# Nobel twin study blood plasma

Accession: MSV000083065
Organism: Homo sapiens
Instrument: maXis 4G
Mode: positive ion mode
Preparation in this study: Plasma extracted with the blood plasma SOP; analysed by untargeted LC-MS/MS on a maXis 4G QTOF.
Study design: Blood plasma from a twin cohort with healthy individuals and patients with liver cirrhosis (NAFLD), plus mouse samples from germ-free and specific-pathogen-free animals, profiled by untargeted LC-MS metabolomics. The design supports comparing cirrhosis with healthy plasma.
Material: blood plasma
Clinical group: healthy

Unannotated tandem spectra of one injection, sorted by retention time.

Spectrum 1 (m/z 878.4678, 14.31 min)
(878.472,100)
(305.978,72)
(184.074,34)
(876.715,27)
(874.467,27)
(306.981,26)
(146.982,24)
(86.096,24)
(874.531,24)
(875.492,22)

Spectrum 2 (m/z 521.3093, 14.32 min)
(521.309,100)
(184.073,10)
(300.060,7)
(299.061,5)
(199.056,5)
(519.381,4)
(476.300,3)
(506.365,3)
(415.058,3)
(141.053,3)

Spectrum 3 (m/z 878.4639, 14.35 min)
(305.981,100)
(184.073,70)
(878.459,46)
(874.519,45)
(146.984,34)
(197.076,24)
(306.975,19)
(355.070,19)
(185.079,18)
(875.518,17)

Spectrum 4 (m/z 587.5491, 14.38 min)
(587.550,100)
(269.137,11)
(255.129,10)
(137.057,10)
(181.121,7)
(169.092,7)
(147.083,7)
(401.049,7)
(215.039,6)
(314.801,6)

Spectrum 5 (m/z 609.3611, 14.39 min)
(609.359,100)
(163.074,4)
(193.084,4)
(607.328,4)
(287.113,3)
(126.030,3)
(170.054,3)
(317.280,3)
(465.263,2)
(123.040,2)

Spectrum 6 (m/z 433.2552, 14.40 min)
(433.257,100)
(184.071,12)
(225.005,9)
(151.081,9)
(123.043,8)
(211.085,8)
(310.669,8)
(108.080,8)
(109.068,8)
(136.081,8)

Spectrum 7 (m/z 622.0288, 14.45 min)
(622.027,100)
(602.588,19)
(262.252,18)
(540.004,12)
(619.400,10)
(269.932,6)
(413.976,6)
(475.992,6)
(287.944,6)
(227.927,6)

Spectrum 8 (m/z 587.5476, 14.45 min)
(587.551,100)
(123.045,28)
(585.280,15)
(568.330,15)
(300.141,14)
(184.075,12)
(180.078,11)
(459.228,11)
(259.209,10)
(99.080,10)

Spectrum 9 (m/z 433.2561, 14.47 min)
(433.253,100)
(184.071,11)
(163.115,10)
(186.093,8)
(198.996,7)
(325.983,7)
(286.105,7)
(265.125,6)
(131.084,6)
(377.162,6)

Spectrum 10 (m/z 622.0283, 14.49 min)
(622.029,100)
(619.402,17)
(262.257,15)
(540.010,9)
(184.073,8)
(247.933,6)
(232.923,6)
(245.936,6)
(352.950,6)
(597.338,6)

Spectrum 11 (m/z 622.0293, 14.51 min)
(622.031,100)
(619.406,14)
(282.283,10)
(267.940,9)
(619.326,9)
(620.405,9)
(151.073,9)
(287.949,9)
(540.008,9)
(262.252,8)

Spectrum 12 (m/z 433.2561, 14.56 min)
(433.257,100)
(431.215,15)
(80.949,10)
(86.095,10)
(140.992,10)
(369.855,9)
(181.027,9)
(85.102,9)
(207.107,9)
(142.979,8)

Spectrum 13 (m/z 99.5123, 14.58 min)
(97.010,100)
(78.998,48)
(98.006,47)
(88.003,36)
(88.999,24)

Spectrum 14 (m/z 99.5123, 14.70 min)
(97.010,100)
(88.004,68)
(98.007,23)
(89.003,11)
(78.999,8)
(83.997,5)
(93.002,5)
(79.998,3)
(84.947,1)
(92.947,1)

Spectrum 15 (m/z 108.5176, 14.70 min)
(97.009,100)
(88.004,61)
(98.016,17)
(92.999,11)
(78.997,9)
(89.000,8)
(105.019,6)
(79.941,5)

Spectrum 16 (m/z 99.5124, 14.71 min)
(97.010,100)
(88.004,58)
(98.007,24)
(78.999,15)
(89.002,13)
(83.997,4)
(79.996,3)
(93.002,2)
(92.949,1)

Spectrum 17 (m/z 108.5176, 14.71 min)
(97.010,100)
(88.004,36)
(106.015,28)
(79.000,19)
(98.014,12)
(89.006,9)
(98.001,6)
(98.998,6)
(107.017,6)
(91.940,5)

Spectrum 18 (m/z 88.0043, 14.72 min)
(88.004,100)
(79.997,19)
(79.000,12)
(84.000,7)
(76.931,7)
(84.945,4)

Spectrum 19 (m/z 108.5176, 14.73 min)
(97.010,100)
(98.012,96)
(106.015,36)
(96.010,30)
(87.004,29)
(88.005,23)
(78.999,12)
(80.942,8)
(82.999,7)
(89.012,7)

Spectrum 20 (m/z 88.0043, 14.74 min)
(88.004,100)
(78.999,39)
(84.004,26)
(74.997,21)
(84.914,18)
(81.938,14)

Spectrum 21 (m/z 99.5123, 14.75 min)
(97.010,100)
(88.004,61)
(98.008,26)
(78.999,14)
(89.002,12)
(79.997,4)
(87.005,3)
(96.011,2)
(93.001,2)
(83.997,1)

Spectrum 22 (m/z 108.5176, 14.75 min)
(87.004,100)
(98.014,73)
(96.010,61)
(106.015,18)
(79.000,16)
(88.006,16)
(98.952,8)
(85.008,7)
(86.006,7)
(97.006,7)

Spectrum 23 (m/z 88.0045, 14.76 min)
(78.999,100)
(83.996,68)
(77.999,62)
(74.997,48)
(81.998,40)

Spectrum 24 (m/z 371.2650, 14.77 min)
(371.266,100)
(162.949,17)
(264.265,13)
(180.958,13)
(216.979,12)
(202.111,9)
(198.968,9)
(135.925,7)
(362.263,7)
(121.103,7)

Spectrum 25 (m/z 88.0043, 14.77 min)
(79.001,100)
(88.004,97)
(78.002,84)
(78.989,48)
(81.085,44)

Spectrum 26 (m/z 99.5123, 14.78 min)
(97.010,100)
(88.004,59)
(87.004,54)
(96.009,50)
(98.007,24)
(78.999,12)
(77.999,12)
(89.003,9)
(93.003,6)
(79.998,5)

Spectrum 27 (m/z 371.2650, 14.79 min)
(371.264,100)
(180.958,27)
(124.084,18)
(362.258,14)
(162.947,12)
(258.042,11)
(104.107,9)
(198.969,9)
(264.265,8)
(191.960,6)

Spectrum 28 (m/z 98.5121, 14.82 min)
(87.004,100)
(96.009,89)
(77.999,13)
(88.005,11)
(97.010,8)
(95.012,3)
(82.997,3)
(90.948,1)
(86.007,1)
(83.997,1)

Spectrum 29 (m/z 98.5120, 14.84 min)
(87.004,100)
(96.009,75)
(77.999,20)
(97.009,9)
(88.004,7)
(82.996,4)
(95.012,2)
(86.006,2)
(90.948,1)

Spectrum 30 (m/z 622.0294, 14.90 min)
(622.029,100)
(540.009,11)
(477.991,5)
(247.934,4)
(269.935,4)
(351.954,3)
(558.011,3)
(289.943,3)
(329.958,2)
(246.923,2)

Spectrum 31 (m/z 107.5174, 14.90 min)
(86.006,100)
(87.004,66)
(95.012,66)
(96.007,18)
(88.933,18)
(97.008,14)
(104.017,13)
(105.038,12)
(77.000,9)
(87.026,7)

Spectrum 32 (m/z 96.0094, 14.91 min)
(87.004,100)
(96.009,73)
(77.998,14)
(86.006,12)
(77.001,5)
(88.003,4)
(89.005,3)
(92.997,2)
(85.008,2)
(82.995,2)

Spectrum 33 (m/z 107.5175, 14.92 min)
(86.007,100)
(95.012,100)
(87.004,66)
(88.932,36)
(96.010,28)
(77.001,22)
(81.999,21)
(104.017,10)
(77.997,10)
(97.032,8)

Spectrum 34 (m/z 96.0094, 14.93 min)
(87.004,100)
(96.009,72)
(86.006,50)
(77.996,18)
(76.999,8)
(92.997,6)
(78.035,6)
(84.015,6)
(93.021,6)
(82.978,5)

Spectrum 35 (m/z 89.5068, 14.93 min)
(87.004,100)
(77.998,16)
(82.997,4)
(86.007,3)
(88.005,2)
(85.023,1)

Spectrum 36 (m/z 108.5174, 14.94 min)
(87.004,100)
(96.009,68)
(77.999,23)
(105.015,12)
(86.006,8)
(95.012,4)
(82.997,4)
(98.015,2)
(77.001,2)
(99.949,1)

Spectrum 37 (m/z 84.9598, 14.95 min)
(84.960,100)
(81.937,20)
(78.000,20)

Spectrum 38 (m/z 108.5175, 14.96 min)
(87.004,100)
(96.010,35)
(77.999,20)
(99.948,12)
(88.005,11)
(86.007,9)
(97.010,9)
(81.938,9)
(90.947,6)
(106.015,5)
